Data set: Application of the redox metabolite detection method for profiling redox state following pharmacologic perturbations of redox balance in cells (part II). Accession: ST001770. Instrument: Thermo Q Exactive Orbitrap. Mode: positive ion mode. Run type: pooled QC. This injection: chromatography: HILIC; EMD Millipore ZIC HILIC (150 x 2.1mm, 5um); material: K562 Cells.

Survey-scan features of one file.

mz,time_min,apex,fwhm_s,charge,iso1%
352.132,1.99,9.4e6,11,1,19
111.092,1.99,3.5e6,21,1,7
380.189,1.99,3.1e6,11,-,-
113.107,1.99,2.8e6,19,-,-
160.036,1.99,1.4e6,8,-,-
836.615,1.99,1.1e6,15,-,-
142.032,1.99,1.1e6,8,-,-
669.203,1.99,1.0e6,13,1,48
380.163,2.02,5.2e8,11,1,20
335.105,2.02,3.3e8,11,1,18
160.043,2.02,2.0e8,11,1,7
176.070,2.02,7.6e7,11,1,11
408.194,2.02,1.5e7,13,1,23
357.087,2.02,7.1e6,11,1,16
691.185,2.02,4.9e6,8,1,38
307.110,2.02,3.3e6,11,1,17
91.054,2.02,2.5e6,8,-,-
189.069,2.02,2.0e6,8,-,-
432.280,2.06,1.1e6,11,-,-
309.126,2.09,2.1e7,9,1,14
139.123,2.09,4.6e6,34,1,12
343.295,2.09,3.6e6,13,1,18
388.254,2.09,1.7e6,11,-,-
226.180,2.09,1.1e6,9,-,-
84.509,2.13,3.5e6,26,-,-
344.227,2.13,2.2e6,11,-,-
135.101,2.16,1.4e6,13,-,-
300.201,2.20,2.1e6,9,-,-
283.175,2.20,1.2e6,9,-,-
328.232,2.20,1.1e6,9,-,-
528.180,2.24,7.8e6,9,1,29
239.149,2.24,5.6e6,9,1,11
284.206,2.24,2.8e6,6,-,-
353.116,2.24,2.2e6,9,-,-
352.132,2.24,2.2e6,9,-,-
192.159,2.24,1.9e6,9,-,-
180.102,2.24,1.7e6,9,-,-
256.175,2.24,1.2e6,6,-,-
573.237,2.27,1.1e7,9,1,32
284.196,2.27,1.2e6,41,1,12
195.123,2.38,9.4e6,13,1,10
240.180,2.38,2.4e6,13,1,13
160.076,2.49,1.6e6,13,1,13
124.087,2.56,3.6e6,9,-,-
74.096,2.63,9.7e6,9,-,-
239.139,2.63,1.7e6,17,-,-
151.096,2.67,6.7e6,11,1,6
194.081,2.67,3.3e6,17,1,11
168.123,2.67,1.8e6,11,-,-
355.063,2.70,1.5e6,15,1,24
298.096,2.74,3.7e7,15,1,11
136.062,2.74,1.2e6,15,-,-
130.086,2.74,1.1e6,15,-,-
74.096,2.78,1.3e7,34,-,-
472.208,2.78,2.0e6,11,1,14
175.119,2.81,7.3e8,15,1,7
130.061,2.81,1.4e8,13,1,4
176.116,2.81,1.0e7,13,1,6
248.208,2.81,6.1e6,19,1,12
349.230,2.81,5.4e6,11,1,12
371.212,2.81,1.9e6,11,-,-
131.058,2.81,1.5e6,13,-,-
175.111,2.85,4.5e6,13,-,-
197.101,2.85,3.6e6,15,1,7
175.112,2.85,3.1e6,19,-,-
220.177,2.85,2.4e6,15,-,-
79.021,2.95,5.5e8,6,1,0
79.021,2.99,7.3e8,6,1,0
157.035,2.99,2.1e7,11,1,4
80.024,2.99,1.7e7,11,1,10
80.021,2.99,6.1e6,9,1,3
380.163,2.99,2.3e6,28,-,-
123.055,3.03,3.4e7,11,1,7
79.023,3.03,6.7e6,11,-,-
79.024,3.03,4.5e6,13,-,-
79.025,3.03,2.0e6,11,-,-
79.003,3.03,1.8e6,9,-,-
79.021,3.06,4.7e8,9,-,-
246.170,3.06,6.5e7,15,1,13
167.093,3.06,3.5e6,15,1,10
417.021,3.06,1.1e6,17,-,-
339.264,3.13,1.1e6,56,-,-
355.063,3.17,2.8e7,15,1,20
97.076,3.17,6.5e6,13,1,6
284.196,3.17,1.3e6,64,-,-
74.096,3.24,8.6e6,13,-,-
477.950,3.28,4.7e6,34,-,-
505.982,3.28,1.7e6,28,1,20
79.021,3.39,2.9e7,11,-,-
74.097,3.39,7.7e6,9,-,-
185.092,3.46,2.0e6,17,1,10
152.071,3.49,2.5e6,6,-,-
79.021,3.53,1.8e7,11,-,-
124.087,3.53,3.8e6,19,-,-
377.145,3.53,1.6e6,23,1,18
127.087,3.56,1.1e6,15,-,-
170.081,3.60,9.1e7,13,1,9
232.154,3.60,2.2e7,19,1,12
353.116,3.60,1.6e7,30,1,18
309.126,3.60,1.7e6,26,-,-
878.877,3.63,3.9e6,21,-,-
446.010,3.63,1.1e6,30,-,-
410.940,3.67,1.7e6,28,1,18
474.009,3.70,6.4e7,28,1,19
124.087,3.70,4.0e6,9,-,-
879.879,3.70,1.5e6,19,-,-
445.978,3.74,1.6e8,32,1,18
168.066,3.74,3.7e6,13,1,8
873.921,3.74,2.2e6,19,1,37
150.055,3.74,1.5e6,13,-,-
880.874,3.74,1.4e6,21,-,-
466.907,3.74,1.1e6,28,1,20
445.946,3.78,1.3e6,28,-,-
450.933,3.81,1.1e7,25,1,17
846.904,3.81,1.6e6,15,1,36
337.111,3.88,1.2e6,38,-,-
335.105,3.95,6.8e7,36,1,17
79.021,3.99,3.5e6,15,-,-
442.037,4.24,1.6e7,45,-,-
136.062,4.24,2.4e6,6,-,-
444.031,4.24,1.3e6,45,-,-
443.040,4.38,3.4e6,42,-,-
218.138,4.41,1.2e7,17,1,11
220.114,4.45,1.4e6,11,-,-
413.968,4.52,2.0e6,34,-,-
414.050,4.52,1.5e6,17,-,-
114.066,4.55,3.2e7,13,1,4
117.085,4.55,6.3e6,13,-,-
120.081,4.59,3.3e6,6,-,-
413.982,4.62,4.2e6,30,-,-
414.043,4.62,2.4e6,34,-,-
417.997,4.62,1.2e6,34,-,-
414.005,4.66,8.8e8,36,1,17
220.118,4.66,2.1e8,23,1,10
809.977,4.66,1.8e7,34,1,32
378.968,4.66,7.3e6,34,1,15
202.107,4.66,4.9e6,21,1,7
74.096,4.66,3.4e6,6,-,-
511.138,4.66,2.0e6,15,1,26
184.097,4.66,1.9e6,19,-,-
121.084,4.66,1.4e6,6,-,-
396.980,4.66,1.3e6,34,-,-
245.095,4.69,6.5e6,15,1,12
353.116,4.73,1.6e8,13,1,18
198.087,4.73,2.2e7,8,1,10
309.126,4.73,1.8e7,11,1,15
160.043,4.73,3.0e6,13,-,-
158.118,4.73,1.2e6,15,-,-
687.214,4.77,4.5e6,17,1,38
562.058,4.77,4.3e6,17,1,27
103.054,4.77,3.2e6,8,1,8
124.087,4.77,3.1e6,11,-,-
398.977,4.77,1.7e6,13,1,15
131.049,4.77,1.4e6,15,-,-
166.078,4.77,1.4e6,8,-,-
166.094,4.77,1.3e6,13,-,-
353.093,4.77,1.2e6,13,-,-
166.092,4.77,1.1e6,11,-,-
166.086,4.80,2.0e8,13,1,10
120.081,4.80,1.3e8,13,1,9
176.113,4.80,1.1e7,15,-,-
129.105,4.80,5.2e6,13,-,-
172.106,4.80,3.9e6,13,-,-
126.101,4.80,2.2e6,13,-,-
74.096,4.84,4.5e6,8,-,-
171.076,4.84,3.4e6,13,1,7
146.081,4.87,1.5e6,13,1,10
86.060,4.87,1.1e6,11,-,-
418.961,4.91,1.8e7,40,1,16
814.933,4.91,7.0e6,40,1,35
294.154,4.94,1.8e6,26,1,14
434.935,5.01,1.2e6,43,1,17
141.066,5.16,2.9e6,23,1,7
112.051,5.16,1.8e6,17,1,6
284.197,5.16,1.1e6,94,-,-
86.096,5.19,4.4e6,6,-,-
142.063,5.23,1.4e6,15,-,-
74.096,5.26,5.8e6,62,-,-
132.102,5.30,1.6e8,9,1,7
86.096,5.30,4.5e7,15,1,3
139.119,5.30,3.4e6,9,-,-
528.074,5.30,2.7e6,15,1,24
209.092,5.33,5.0e6,15,1,11
171.113,5.33,3.6e6,103,1,12
192.065,5.33,1.4e6,17,1,11
836.914,5.33,1.3e6,26,-,-
87.100,5.37,2.5e6,9,-,-
132.107,5.37,1.1e6,9,-,-
259.103,5.48,1.8e6,17,1,10
162.076,5.55,3.2e6,9,-,-
204.123,5.58,1.2e8,15,1,10
86.096,5.69,3.8e7,6,-,-
162.076,5.69,7.3e6,11,1,6
133.105,5.73,7.8e6,9,1,3
130.086,5.73,1.6e6,15,1,8
119.090,5.76,3.2e6,6,-,-
86.096,5.80,4.8e7,13,1,6
139.119,5.80,2.9e6,13,-,-
118.081,5.83,1.4e6,9,-,-
118.086,5.87,2.2e8,15,1,0
235.165,5.87,3.6e6,13,1,13
119.090,5.90,1.2e7,13,1,8
118.090,5.90,1.4e6,9,1,13
150.058,5.98,3.2e7,9,-,-
130.159,5.98,2.4e6,88,1,12
248.149,5.98,1.3e6,15,1,13
133.072,6.05,3.7e6,13,1,3
150.058,6.08,4.4e7,13,1,6
155.054,6.08,9.3e6,15,1,3
133.032,6.08,8.1e6,17,1,5
130.050,6.08,1.5e6,11,-,-
188.071,6.12,2.5e7,22,1,12
205.097,6.12,2.5e7,22,1,12
156.072,6.12,2.4e6,20,-,-
216.134,6.12,1.6e6,20,-,-
199.108,6.12,1.1e6,22,-,-
227.079,6.16,2.7e6,20,1,13
74.096,6.19,3.9e6,61,-,-
282.119,6.27,3.8e6,17,1,12
687.215,6.27,1.7e6,19,1,35
335.106,6.30,8.6e6,17,1,17
219.097,6.34,4.9e6,11,1,9
241.079,6.37,4.0e6,11,1,8
141.066,6.37,2.4e6,6,-,-
255.109,6.37,1.1e6,9,-,-
130.050,6.41,7.6e7,9,1,5
388.987,6.41,8.2e6,6,1,13
259.092,6.41,6.4e6,9,-,-
653.104,6.41,5.5e6,9,1,30
84.044,6.41,3.6e6,9,1,6
280.139,6.41,2.0e6,9,1,12
123.055,6.41,1.2e6,9,-,-
367.005,6.45,7.2e6,11,1,16
189.087,6.45,1.3e6,11,-,-
348.994,6.45,1.1e6,11,-,-
211.069,6.45,1.1e6,9,-,-
204.134,6.48,3.4e6,17,1,8
148.060,6.52,1.2e6,11,-,-
139.050,6.55,4.3e6,9,1,6
205.118,6.59,2.1e6,15,1,10
205.082,6.59,1.3e6,13,1,6
228.098,6.63,2.5e6,13,1,9
227.086,6.66,5.4e6,15,1,4
148.097,6.70,2.0e6,17,1,6
157.061,6.70,1.5e6,13,1,5
104.071,6.74,1.9e6,20,1,5
182.048,6.84,1.4e6,13,1,7
130.086,6.84,1.1e6,15,-,-
118.086,6.88,5.5e7,9,1,6
257.074,6.88,1.2e6,13,1,11
124.100,6.92,1.7e6,13,-,-
194.048,6.92,1.1e6,24,1,9
72.081,6.95,8.7e6,9,1,5
124.087,6.95,3.0e6,63,-,-
299.118,7.03,1.2e6,15,1,6
156.102,7.10,1.9e6,13,1,8
130.159,7.10,1.7e6,128,1,7
124.087,7.17,3.3e6,17,-,-
203.139,7.17,2.0e6,15,-,-
116.066,7.21,4.3e6,13,-,-
116.074,7.21,3.1e6,6,1,15
368.166,7.21,1.6e6,11,1,26
116.037,7.21,1.4e6,9,-,-
160.034,7.21,1.2e6,13,-,-
116.071,7.24,6.2e8,15,1,0
117.074,7.24,3.8e7,15,1,3
70.065,7.24,1.1e7,15,1,6
122.084,7.24,8.7e6,15,-,-
138.053,7.24,3.3e6,15,-,-
327.158,7.24,1.4e6,17,-,-
231.134,7.24,1.1e6,15,-,-
241.154,7.28,2.5e6,15,1,16
158.092,7.28,1.2e6,13,-,-
118.086,7.31,3.9e6,89,-,-
116.076,7.31,2.6e6,17,-,-
228.086,7.31,2.3e6,15,1,13
189.123,7.31,1.5e6,15,1,10
147.044,7.35,1.8e6,6,1,16
170.092,7.39,4.8e7,15,1,7
119.049,7.39,2.8e6,9,1,9
343.234,7.39,1.6e6,13,1,18
350.977,7.39,1.0e6,15,1,11
182.081,7.42,6.3e7,15,1,10
165.055,7.42,1.7e7,15,1,9
136.076,7.42,1.2e7,15,1,10
123.044,7.42,5.0e6,15,1,7
204.063,7.42,3.1e6,15,1,9
192.108,7.46,3.0e6,15,-,-
206.102,7.46,1.7e6,15,1,10
229.154,7.49,1.9e6,15,1,12
146.081,7.53,1.8e6,13,1,7
162.112,7.71,1.5e8,13,1,8
160.133,7.71,9.4e6,13,1,8
146.118,7.75,2.6e7,13,1,8
124.087,7.75,2.4e6,9,-,-
144.102,7.78,1.8e6,15,1,7
385.129,7.82,1.3e6,15,1,14
810.132,7.82,1.2e6,15,1,25
175.108,7.86,1.1e7,15,1,7
197.090,7.86,2.8e6,15,1,5
198.089,7.89,2.2e6,11,1,6
180.087,7.89,1.1e6,17,1,6
203.053,7.93,1.8e7,15,1,6
234.077,7.93,3.0e6,54,1,8
214.032,7.93,1.2e6,26,1,9
173.092,7.96,2.7e6,15,1,7
104.071,7.96,1.9e6,17,1,4
232.043,7.96,1.5e6,43,1,8
166.053,8.00,6.9e6,11,1,6
188.035,8.00,2.2e6,13,1,5
247.079,8.11,1.2e6,13,1,9
168.077,8.15,1.4e6,15,1,9
205.068,8.22,1.3e7,15,1,6
247.057,8.22,1.2e6,13,1,7
319.005,8.33,7.4e7,17,1,11
340.987,8.33,1.2e7,17,1,9
637.003,8.33,7.9e6,13,1,23
170.092,8.33,6.0e6,15,-,-
300.994,8.33,3.5e6,17,1,11
658.985,8.33,1.5e6,13,1,22
323.012,8.33,1.1e6,17,-,-
247.140,8.40,5.0e6,13,1,9
170.092,8.43,5.2e6,17,-,-
237.108,8.43,2.4e6,15,1,9
228.144,8.43,1.3e6,13,-,-
183.086,8.47,4.0e6,11,1,6
276.195,8.47,3.1e6,80,1,18
253.103,8.47,2.0e6,15,-,-
364.063,8.47,1.6e6,13,1,10
205.118,8.47,1.4e6,13,-,-
238.092,8.47,1.3e6,13,-,-
255.118,8.47,1.2e6,13,-,-
401.214,8.47,1.1e6,19,-,-
174.040,8.50,9.0e6,11,1,6
192.050,8.50,8.6e6,13,1,7
210.061,8.50,6.1e6,11,1,8
149.023,8.50,2.1e6,13,1,10
239.139,8.50,1.6e6,17,1,13
314.084,8.50,1.2e6,15,1,15
338.341,8.50,1.1e6,15,1,24
198.097,8.54,4.2e7,9,1,7
180.087,8.54,1.4e7,9,1,6
226.128,8.54,4.6e6,9,1,11
145.050,8.54,4.5e6,9,-,-
713.066,8.54,3.7e6,13,1,7
711.069,8.54,3.1e6,13,1,8
162.076,8.54,3.0e6,11,-,-
274.092,8.54,2.8e6,11,-,-
338.050,8.54,2.5e6,13,-,-
85.028,8.54,2.4e6,9,-,-
127.039,8.54,2.1e6,9,-,-
340.047,8.54,2.0e6,13,-,-
163.060,8.54,1.8e6,9,-,-
717.060,8.54,1.7e6,13,-,-
190.035,8.54,1.6e6,11,-,-
225.071,8.54,1.6e6,13,-,-
709.072,8.54,1.6e6,13,-,-
336.053,8.54,1.4e6,13,-,-
446.053,8.54,1.2e6,13,-,-
146.045,8.54,1.2e6,11,-,-
208.045,8.54,1.1e6,15,-,-
285.047,8.54,1.1e6,11,-,-
212.095,8.58,5.6e7,15,1,8
194.102,8.58,5.0e6,26,1,7
184.073,8.58,3.4e6,11,-,-
176.092,8.58,2.4e6,21,-,-
202.069,8.58,1.9e6,11,-,-
375.198,8.58,1.6e6,11,-,-
204.044,8.58,1.3e6,19,-,-
203.053,8.61,7.6e7,11,1,7
120.065,8.61,6.9e7,11,1,4
102.055,8.61,9.4e6,11,-,-
232.042,8.61,8.5e6,11,-,-
229.118,8.61,6.8e6,50,-,-
74.096,8.61,5.6e6,86,-,-
383.116,8.61,5.5e6,11,1,14
74.060,8.61,5.5e6,11,-,-
171.113,8.61,2.6e6,115,-,-
110.071,8.61,2.4e6,6,-,-
244.079,8.61,2.4e6,9,-,-
391.101,8.61,2.3e6,9,-,-
263.073,8.61,1.9e6,15,1,12
219.134,8.61,1.7e6,6,-,-
214.032,8.61,1.6e6,13,-,-
230.027,8.61,1.5e6,17,-,-
310.113,8.61,1.3e6,15,-,-
332.095,8.61,1.2e6,9,-,-
125.076,8.61,1.2e6,11,-,-
156.077,8.65,6.0e7,11,1,6
441.163,8.65,6.7e6,11,1,20
234.077,8.65,2.7e6,9,-,-
258.122,8.65,1.7e6,17,-,-
280.092,8.68,1.3e7,13,1,10
104.107,8.68,1.8e6,17,-,-
251.124,8.68,1.2e6,11,-,-
258.110,8.72,3.6e8,17,1,9
389.179,8.75,2.1e7,11,1,13
515.213,8.75,7.6e6,9,1,17
132.116,8.75,2.6e6,9,-,-
343.164,8.75,1.7e6,21,-,-
